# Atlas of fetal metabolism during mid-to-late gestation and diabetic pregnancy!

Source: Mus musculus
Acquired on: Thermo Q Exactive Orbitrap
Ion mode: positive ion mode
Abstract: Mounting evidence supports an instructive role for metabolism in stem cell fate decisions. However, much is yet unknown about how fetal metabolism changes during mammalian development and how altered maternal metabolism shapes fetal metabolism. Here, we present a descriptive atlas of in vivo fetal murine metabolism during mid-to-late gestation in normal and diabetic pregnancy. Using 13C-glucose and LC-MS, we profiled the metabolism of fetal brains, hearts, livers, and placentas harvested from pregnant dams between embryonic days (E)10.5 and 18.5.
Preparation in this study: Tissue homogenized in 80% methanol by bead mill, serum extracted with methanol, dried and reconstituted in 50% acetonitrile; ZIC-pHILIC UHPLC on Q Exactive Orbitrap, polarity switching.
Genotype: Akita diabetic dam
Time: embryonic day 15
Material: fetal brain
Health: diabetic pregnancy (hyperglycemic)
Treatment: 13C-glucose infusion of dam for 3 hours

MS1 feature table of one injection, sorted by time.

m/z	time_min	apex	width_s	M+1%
153.0502	26.78	3.9e3	78	-
251.1265	26.84	4.4e3	240	-
212.0684	26.90	5.3e3	28	-
186.2210	26.95	3.9e4	182	-
212.0108	26.95	3.3e4	17	-
198.1484	26.95	3.8e3	39	-
294.1321	27.07	4.2e3	84	-
78.9561	27.07	4.0e3	39	-
380.3351	27.13	4.0e3	32	-
242.1380	27.13	3.5e3	92	-
223.1682	27.19	4.7e3	77	-
452.3923	27.19	4.2e3	42	-
331.1848	27.19	3.8e3	17	-
269.2096	27.24	3.7e3	98	-
410.1816	27.31	3.8e3	42	-
333.1878	27.31	3.6e3	24	-
171.0548	27.36	5.2e3	35	-
538.0101	27.36	3.7e3	25	-
87.0444	27.36	3.6e3	21	-
212.0100	27.42	3.3e4	24	-
212.1734	27.48	3.3e4	38	-
327.0764	27.48	5.3e3	59	-
134.0806	27.48	4.0e3	42	-
245.2098	27.53	4.6e3	260	-
143.0698	27.53	3.6e3	70	-
212.0726	27.60	8.1e3	45	-
204.0859	27.60	3.6e3	28	-
227.1629	27.65	4.5e3	282	-
